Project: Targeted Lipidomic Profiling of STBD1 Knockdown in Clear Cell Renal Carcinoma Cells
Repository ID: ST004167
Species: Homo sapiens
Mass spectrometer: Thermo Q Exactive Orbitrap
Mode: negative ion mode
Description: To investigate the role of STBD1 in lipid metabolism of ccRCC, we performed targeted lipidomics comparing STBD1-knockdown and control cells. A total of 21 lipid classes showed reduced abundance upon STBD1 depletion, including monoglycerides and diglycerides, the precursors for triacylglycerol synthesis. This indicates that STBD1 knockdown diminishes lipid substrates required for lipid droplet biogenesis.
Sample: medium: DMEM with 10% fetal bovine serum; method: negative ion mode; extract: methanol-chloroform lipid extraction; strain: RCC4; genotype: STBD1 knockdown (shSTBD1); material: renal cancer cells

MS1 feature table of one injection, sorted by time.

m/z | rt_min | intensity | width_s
285.9088 | 4.06 | 1.3e4 | 27
410.1770 | 4.08 | 1.5e5 | 13
281.2488 | 4.08 | 4.7e4 | 11
662.4236 | 4.08 | 3.3e4 | 8
424.2293 | 4.08 | 2.5e4 | 10
380.1663 | 4.08 | 1.6e4 | 11
459.1289 | 4.08 | 1.5e4 | 8
456.8620 | 4.08 | 1.3e4 | 29
349.2364 | 4.08 | 1.3e4 | 10
408.1824 | 4.08 | 1.2e4 | 8
457.2268 | 4.11 | 7.2e4 | 11
400.1473 | 4.11 | 6.0e4 | 10
675.4053 | 4.11 | 3.2e4 | 13
576.8643 | 4.11 | 3.1e4 | 28
397.1691 | 4.11 | 2.5e4 | 10
640.8404 | 4.11 | 2.3e4 | 31
646.4280 | 4.11 | 2.3e4 | 8
791.5837 | 4.11 | 2.2e4 | 8
294.9529 | 4.11 | 2.1e4 | 26
722.5992 | 4.11 | 1.8e4 | 8
519.1867 | 4.11 | 1.7e4 | 9
227.8941 | 4.11 | 1.4e4 | 25
437.2852 | 4.11 | 1.3e4 | 9
312.9112 | 4.11 | 1.2e4 | 17
723.5963 | 4.14 | 6.9e4 | 9
455.3189 | 4.14 | 2.2e4 | 9
379.1796 | 4.14 | 2.1e4 | 13
808.5741 | 4.14 | 2.0e4 | 8
536.8848 | 4.14 | 1.7e4 | 22
416.1432 | 4.14 | 1.6e4 | 13
483.2232 | 4.14 | 1.5e4 | 9
229.1808 | 4.14 | 1.5e4 | 16
440.2240 | 4.16 | 5.2e4 | 13
743.3658 | 4.16 | 3.3e4 | 11
431.2990 | 4.16 | 3.1e4 | 11
733.3371 | 4.16 | 3.0e4 | 13
457.2982 | 4.16 | 2.3e4 | 9
482.1663 | 4.16 | 1.6e4 | 14
581.3695 | 4.16 | 1.6e4 | 20
495.8471 | 4.16 | 1.4e4 | 26
457.2065 | 4.19 | 2.1e4 | 11
502.2037 | 4.19 | 1.5e4 | 8
370.2789 | 4.47 | 8.9e4 | 14
407.1903 | 4.47 | 1.4e4 | 10
346.8723 | 4.47 | 1.3e4 | 24
371.2824 | 4.54 | 2.0e4 | 18
492.3465 | 4.59 | 3.9e4 | 14
369.1744 | 4.81 | 1.9e4 | 10
839.4879 | 4.88 | 1.4e4 | 26
248.9866 | 4.96 | 2.0e4 | 22
243.1239 | 4.96 | 1.5e4 | 13
815.4882 | 4.96 | 1.5e4 | 26
1365.9767 | 4.96 | 1.4e4 | 17
425.3068 | 5.01 | 3.3e4 | 9
459.3275 | 5.01 | 3.1e4 | 10
340.9406 | 5.03 | 2.4e4 | 25
226.9625 | 5.06 | 1.5e4 | 9
207.8365 | 5.08 | 1.8e4 | 81
568.1131 | 5.28 | 3.9e4 | 11
628.1241 | 5.28 | 1.8e4 | 6
526.1709 | 5.28 | 1.6e4 | 6
533.2178 | 5.28 | 1.3e4 | 8
578.1418 | 5.31 | 1.3e5 | 11
479.2247 | 5.31 | 8.0e4 | 9
588.1707 | 5.31 | 5.1e4 | 11
559.2170 | 5.31 | 5.0e4 | 11
570.1102 | 5.31 | 2.8e4 | 9
765.4724 | 5.31 | 2.8e4 | 19
489.2533 | 5.31 | 2.7e4 | 9
638.1531 | 5.31 | 2.2e4 | 8
315.8337 | 5.31 | 1.3e4 | 20
650.4410 | 5.36 | 2.1e4 | 8
431.2476 | 5.36 | 1.8e4 | 8
317.8307 | 5.36 | 1.2e4 | 30
933.4909 | 5.39 | 5.6e4 | 19
459.3275 | 5.39 | 5.3e4 | 10
325.8625 | 5.39 | 1.5e4 | 31
583.3778 | 5.41 | 5.9e4 | 8
257.2123 | 5.41 | 1.3e4 | 17
593.4066 | 5.44 | 4.1e4 | 8
1001.4773 | 5.44 | 2.9e4 | 16
505.3329 | 5.44 | 2.5e4 | 8
474.3624 | 5.52 | 5.4e4 | 8
536.3725 | 5.52 | 3.4e4 | 11
1123.6746 | 5.52 | 1.9e4 | 6
526.8763 | 5.52 | 1.9e4 | 24
458.8899 | 5.54 | 4.1e4 | 8
562.3881 | 5.54 | 3.2e4 | 9
594.8386 | 5.54 | 2.3e4 | 19
492.8978 | 5.54 | 1.7e4 | 43
498.8488 | 5.54 | 1.3e4 | 24
730.8148 | 5.54 | 1.3e4 | 32
473.2829 | 5.57 | 1.4e5 | 9
412.1924 | 5.57 | 1.3e5 | 11
458.1453 | 5.57 | 1.2e5 | 8
265.1480 | 5.57 | 1.2e5 | 8
455.1461 | 5.57 | 9.1e4 | 8
791.4876 | 5.57 | 8.3e4 | 14
460.1460 | 5.57 | 7.9e4 | 6
399.1844 | 5.57 | 7.9e4 | 8
439.8888 | 5.57 | 7.8e4 | 11
381.1953 | 5.57 | 6.5e4 | 9
394.8909 | 5.57 | 6.2e4 | 9
677.4206 | 5.57 | 5.9e4 | 8
254.9264 | 5.57 | 5.6e4 | 17
508.8765 | 5.57 | 5.6e4 | 9
572.8523 | 5.57 | 5.4e4 | 13
440.8892 | 5.57 | 5.4e4 | 11
436.8772 | 5.57 | 5.0e4 | 14
371.9012 | 5.57 | 4.6e4 | 11
724.8728 | 5.57 | 4.5e4 | 14
362.9409 | 5.57 | 4.4e4 | 24
382.1819 | 5.57 | 4.2e4 | 8
718.8557 | 5.57 | 4.1e4 | 19
600.8543 | 5.57 | 4.1e4 | 9
640.8403 | 5.57 | 4.0e4 | 14
526.8500 | 5.57 | 4.0e4 | 8
576.8644 | 5.57 | 3.7e4 | 13
646.8569 | 5.57 | 3.5e4 | 76
598.8550 | 5.57 | 3.2e4 | 12
530.8673 | 5.57 | 3.2e4 | 13
365.8878 | 5.57 | 3.2e4 | 13
452.8725 | 5.57 | 3.1e4 | 9
375.8781 | 5.57 | 3.1e4 | 17
468.8971 | 5.57 | 3.0e4 | 14
225.8970 | 5.57 | 2.9e4 | 14
426.2447 | 5.57 | 2.9e4 | 9
708.8275 | 5.57 | 2.8e4 | 16
792.8611 | 5.57 | 2.8e4 | 11
489.2779 | 5.57 | 2.7e4 | 8
372.9018 | 5.57 | 2.5e4 | 13
288.9365 | 5.57 | 2.5e4 | 11
400.9092 | 5.57 | 2.5e4 | 13
381.2802 | 5.57 | 2.5e4 | 22
511.8529 | 5.57 | 2.5e4 | 12
427.8587 | 5.57 | 2.3e4 | 12
390.8913 | 5.57 | 2.2e4 | 8
500.8530 | 5.57 | 2.1e4 | 11
244.8976 | 5.57 | 2.1e4 | 12
335.8914 | 5.57 | 2.1e4 | 22
368.2677 | 5.57 | 2.0e4 | 11
289.8858 | 5.57 | 1.9e4 | 27
203.0598 | 5.57 | 1.9e4 | 11
534.8620 | 5.57 | 1.9e4 | 9
678.8156 | 5.57 | 1.8e4 | 9
456.8462 | 5.57 | 1.8e4 | 14
458.8630 | 5.57 | 1.8e4 | 16
437.8485 | 5.57 | 1.8e4 | 12
590.8245 | 5.57 | 1.8e4 | 13
432.8655 | 5.57 | 1.7e4 | 39
220.1465 | 5.57 | 1.7e4 | 9
232.9145 | 5.57 | 1.6e4 | 19
314.2421 | 5.57 | 1.6e4 | 9
233.9305 | 5.57 | 1.5e4 | 9
202.9392 | 5.57 | 1.5e4 | 9
312.8853 | 5.57 | 1.5e4 | 43
229.1808 | 5.57 | 1.5e4 | 104
201.9404 | 5.57 | 1.5e4 | 14
603.8121 | 5.57 | 1.4e4 | 13
574.8503 | 5.57 | 1.4e4 | 19
566.8357 | 5.57 | 1.4e4 | 19
560.8854 | 5.57 | 1.4e4 | 77
776.8157 | 5.57 | 1.4e4 | 42
850.8187 | 5.57 | 1.3e4 | 14
362.8752 | 5.57 | 1.3e4 | 22
474.3097 | 5.57 | 1.2e4 | 22
220.8771 | 5.57 | 1.2e4 | 27
588.8981 | 5.60 | 1.5e5 | 13
461.1446 | 5.60 | 1.4e5 | 8
582.8812 | 5.60 | 1.4e5 | 13
242.9433 | 5.60 | 1.3e5 | 13
310.9312 | 5.60 | 1.3e5 | 13
650.4589 | 5.60 | 1.2e5 | 6
396.8911 | 5.60 | 1.1e5 | 9
459.1440 | 5.60 | 1.1e5 | 8
283.2644 | 5.60 | 1.1e5 | 9
306.9194 | 5.60 | 8.8e4 | 25
510.8819 | 5.60 | 8.7e4 | 24
206.9722 | 5.60 | 6.9e4 | 14
328.9039 | 5.60 | 6.6e4 | 8
236.1051 | 5.60 | 6.5e4 | 11
322.9139 | 5.60 | 6.1e4 | 11
368.8896 | 5.60 | 6.0e4 | 13
457.1441 | 5.60 | 5.9e4 | 8
231.9314 | 5.60 | 5.7e4 | 9
238.9315 | 5.60 | 5.4e4 | 20
418.1586 | 5.60 | 4.9e4 | 8
532.8660 | 5.60 | 4.6e4 | 11
464.8789 | 5.60 | 4.5e4 | 11
221.1545 | 5.60 | 4.3e4 | 11
304.9142 | 5.60 | 4.3e4 | 13
841.5037 | 5.60 | 4.2e4 | 16
507.8759 | 5.60 | 4.2e4 | 11
536.8845 | 5.60 | 4.0e4 | 8
390.9018 | 5.60 | 4.0e4 | 19
398.8868 | 5.60 | 3.7e4 | 13
444.8915 | 5.60 | 3.3e4 | 13
470.1980 | 5.60 | 3.1e4 | 6
714.8436 | 5.60 | 3.0e4 | 13
504.1177 | 5.60 | 3.0e4 | 6
254.9168 | 5.60 | 3.0e4 | 11
498.9154 | 5.60 | 3.0e4 | 13
421.2268 | 5.60 | 2.9e4 | 8
239.9491 | 5.60 | 2.9e4 | 11
283.1706 | 5.60 | 2.9e4 | 22
429.8600 | 5.60 | 2.8e4 | 14
226.9658 | 5.60 | 2.7e4 | 16
370.8865 | 5.60 | 2.6e4 | 11
386.8624 | 5.60 | 2.5e4 | 17
433.8750 | 5.60 | 2.5e4 | 11
300.9024 | 5.60 | 2.4e4 | 17
535.8242 | 5.60 | 2.3e4 | 13
248.9095 | 5.60 | 2.3e4 | 12
668.8414 | 5.60 | 2.2e4 | 13
316.8968 | 5.60 | 2.1e4 | 13
704.8143 | 5.60 | 2.0e4 | 31
575.8640 | 5.60 | 2.0e4 | 9
438.8742 | 5.60 | 2.0e4 | 21
267.1967 | 5.60 | 1.9e4 | 17
634.8909 | 5.60 | 1.9e4 | 17
495.8466 | 5.60 | 1.9e4 | 9
231.8709 | 5.60 | 1.9e4 | 14
501.8621 | 5.60 | 1.8e4 | 14
604.8724 | 5.60 | 1.8e4 | 33
269.1551 | 5.60 | 1.7e4 | 35
207.1387 | 5.60 | 1.7e4 | 20
502.8504 | 5.60 | 1.7e4 | 13
250.9814 | 5.60 | 1.7e4 | 9
666.8424 | 5.60 | 1.6e4 | 30
579.8415 | 5.60 | 1.6e4 | 30
402.8851 | 5.60 | 1.5e4 | 31
281.2123 | 5.60 | 1.5e4 | 9
563.8338 | 5.60 | 1.4e4 | 20
368.2419 | 5.60 | 1.2e4 | 6
860.8496 | 5.60 | 1.2e4 | 16
302.8993 | 5.60 | 1.2e4 | 13
650.8685 | 5.62 | 9.4e4 | 13
442.8945 | 5.62 | 8.3e4 | 33
656.8855 | 5.62 | 7.8e4 | 25
325.2176 | 5.62 | 7.7e4 | 24
374.9066 | 5.62 | 6.9e4 | 17
504.8649 | 5.62 | 5.1e4 | 20
239.9029 | 5.62 | 4.9e4 | 16
443.8657 | 5.62 | 3.7e4 | 13
308.9163 | 5.62 | 3.6e4 | 11
294.9530 | 5.62 | 3.2e4 | 16
339.2332 | 5.62 | 3.1e4 | 17
466.8744 | 5.62 | 3.0e4 | 9
644.8517 | 5.62 | 2.9e4 | 28
430.9272 | 5.62 | 2.8e4 | 35
662.8259 | 5.62 | 2.8e4 | 8
568.8397 | 5.62 | 2.7e4 | 20
376.9038 | 5.62 | 2.7e4 | 14
580.8666 | 5.62 | 2.6e4 | 27
330.8993 | 5.62 | 2.5e4 | 11
240.9285 | 5.62 | 2.4e4 | 13
636.8269 | 5.62 | 2.2e4 | 14
712.8385 | 5.62 | 2.2e4 | 13
332.9221 | 5.62 | 2.2e4 | 6
393.8939 | 5.62 | 2.1e4 | 13
384.8627 | 5.62 | 2.1e4 | 14
388.8591 | 5.62 | 2.0e4 | 6
338.1977 | 5.62 | 2.0e4 | 13
395.9087 | 5.62 | 1.9e4 | 12
204.9400 | 5.62 | 1.8e4 | 14
255.1966 | 5.62 | 1.7e4 | 14
782.8324 | 5.62 | 1.7e4 | 16
207.9308 | 5.62 | 1.6e4 | 36
522.8374 | 5.62 | 1.6e4 | 13
602.8491 | 5.62 | 1.5e4 | 8
260.8737 | 5.62 | 1.5e4 | 13
322.9049 | 5.62 | 1.5e4 | 22
624.8662 | 5.62 | 1.5e4 | 50
260.9163 | 5.62 | 1.5e4 | 16
454.8499 | 5.62 | 1.4e4 | 36
253.1809 | 5.62 | 1.3e4 | 16
448.8608 | 5.62 | 1.2e4 | 38
352.9114 | 5.62 | 1.2e4 | 52
578.8697 | 5.65 | 6.1e4 | 68
321.2801 | 5.65 | 3.3e4 | 9
200.8585 | 5.65 | 2.8e4 | 14
512.8789 | 5.65 | 2.4e4 | 16
786.8437 | 5.65 | 2.4e4 | 94
229.1080 | 5.65 | 1.7e4 | 13
531.8840 | 5.65 | 1.2e4 | 78
867.5188 | 5.70 | 1.0e5 | 19
409.2054 | 5.70 | 5.6e4 | 8
454.2032 | 5.70 | 3.3e4 | 6
609.4002 | 5.70 | 1.5e4 | 11
1149.6898 | 5.73 | 2.3e4 | 8
935.5064 | 5.73 | 1.7e4 | 16
380.8730 | 5.73 | 1.5e4 | 28
717.5195 | 5.75 | 1.7e4 | 8
913.5844 | 5.78 | 4.5e4 | 9
951.5764 | 5.83 | 1.6e5 | 8
961.6047 | 5.83 | 1.2e5 | 8
978.5951 | 5.83 | 3.6e4 | 8
505.3329 | 5.86 | 1.2e5 | 9
619.3104 | 5.86 | 4.4e4 | 6
818.5070 | 5.86 | 4.1e4 | 21
522.3229 | 5.86 | 2.1e4 | 8
495.3041 | 5.86 | 1.8e4 | 13
221.0245 | 5.86 | 1.4e4 | 30
817.5038 | 5.94 | 6.6e4 | 22
842.5549 | 5.94 | 1.2e4 | 17
341.2699 | 5.99 | 1.2e4 | 55
805.5037 | 6.04 | 2.6e4 | 17
843.5193 | 6.07 | 3.0e4 | 32
743.4870 | 6.10 | 1.8e4 | 36
844.5220 | 6.15 | 1.8e4 | 36
754.5032 | 6.17 | 1.3e4 | 8
459.3273 | 6.20 | 6.9e4 | 8
495.3040 | 6.20 | 2.5e4 | 6
496.3077 | 6.20 | 1.6e4 | 9
836.5664 | 6.20 | 1.4e4 | 24
570.8381 | 6.20 | 1.3e4 | 35
769.5030 | 6.23 | 4.9e4 | 24
820.5716 | 6.25 | 5.6e4 | 11
780.5183 | 6.28 | 1.6e4 | 17
846.5860 | 6.31 | 2.2e4 | 24
226.9623 | 6.31 | 1.4e4 | 22
855.5036 | 6.36 | 3.0e4 | 9
869.5339 | 6.39 | 2.2e4 | 22
861.4908 | 6.41 | 4.3e4 | 19
693.4719 | 6.41 | 2.0e4 | 18
797.5181 | 6.41 | 1.5e4 | 11
929.4787 | 6.44 | 2.6e4 | 16
648.8543 | 6.44 | 1.2e4 | 35
616.8458 | 6.46 | 1.3e4 | 22
881.5193 | 6.49 | 1.3e5 | 9
949.5069 | 6.49 | 1.6e4 | 6
260.8737 | 6.49 | 1.5e4 | 66
340.9405 | 6.52 | 1.9e4 | 70
1091.4678 | 6.54 | 4.2e4 | 18
473.2830 | 6.54 | 3.2e4 | 10
877.4769 | 6.54 | 2.9e4 | 19
758.5342 | 6.54 | 2.5e4 | 14
945.4631 | 6.54 | 2.4e4 | 19
862.4938 | 6.54 | 2.2e4 | 18
1159.4551 | 6.54 | 2.0e4 | 19
471.3328 | 6.54 | 1.6e4 | 33
228.1603 | 6.54 | 1.3e4 | 35
1017.4598 | 6.54 | 1.3e4 | 15
955.4931 | 6.57 | 1.1e5 | 18
719.4872 | 6.57 | 1.1e5 | 16
1490.7584 | 6.57 | 6.1e4 | 8
1235.9915 | 6.57 | 3.1e4 | 18
1559.7502 | 6.57 | 2.6e4 | 6
444.8914 | 6.57 | 2.3e4 | 15
226.9662 | 6.57 | 1.8e4 | 24
756.5187 | 6.57 | 1.5e4 | 16
904.4945 | 6.57 | 1.4e4 | 10
241.1081 | 6.57 | 1.3e4 | 48
1040.6376 | 6.59 | 2.8e4 | 6
270.2156 | 6.59 | 1.3e4 | 34
918.4353 | 6.62 | 1.9e4 | 18
652.4567 | 6.65 | 5.3e4 | 8
1013.4520 | 6.65 | 2.1e4 | 18
355.1585 | 6.65 | 1.9e4 | 52
506.8617 | 6.65 | 1.3e4 | 15
1287.6818 | 6.68 | 9.5e4 | 8
1355.6689 | 6.68 | 5.5e4 | 6
1023.4807 | 6.68 | 4.6e4 | 21
1209.6636 | 6.68 | 3.4e4 | 8
1423.6537 | 6.68 | 3.1e4 | 6
1092.4697 | 6.68 | 2.2e4 | 21
949.4705 | 6.68 | 1.7e4 | 21
327.2177 | 6.68 | 1.6e4 | 42
907.5344 | 6.68 | 1.4e4 | 8
400.9096 | 6.68 | 1.3e4 | 46
214.7827 | 6.68 | 1.2e4 | 24
303.1453 | 6.68 | 1.2e4 | 48
409.3114 | 6.71 | 4.3e4 | 8
678.4715 | 6.71 | 3.3e4 | 10
226.9623 | 6.71 | 2.0e4 | 33
787.4758 | 6.71 | 1.7e4 | 15
764.5235 | 6.71 | 1.6e4 | 33
367.9070 | 6.71 | 1.4e4 | 65
745.5032 | 6.73 | 1.4e5 | 23
795.5184 | 6.73 | 8.3e4 | 26
566.9024 | 6.73 | 1.8e4 | 94
844.5716 | 6.73 | 1.6e4 | 13
556.8793 | 6.73 | 1.3e4 | 28
1066.6517 | 6.79 | 5.6e4 | 6
446.3771 | 6.79 | 3.6e4 | 8
845.5341 | 6.79 | 3.1e4 | 20
213.0766 | 6.79 | 1.5e4 | 100
594.8397 | 6.79 | 1.3e4 | 18
813.4909 | 6.81 | 2.0e4 | 18
991.4836 | 6.81 | 1.7e4 | 10
200.8584 | 6.81 | 1.3e4 | 29
225.0768 | 6.81 | 1.2e4 | 15
225.1493 | 6.81 | 1.2e4 | 18
881.5191 | 6.84 | 1.4e5 | 8
787.5224 | 6.84 | 9.5e4 | 11
855.5098 | 6.84 | 5.3e4 | 10
796.5212 | 6.84 | 4.3e4 | 29
659.5128 | 6.84 | 2.9e4 | 8
923.4972 | 6.84 | 2.9e4 | 10
734.4764 | 6.84 | 2.7e4 | 8
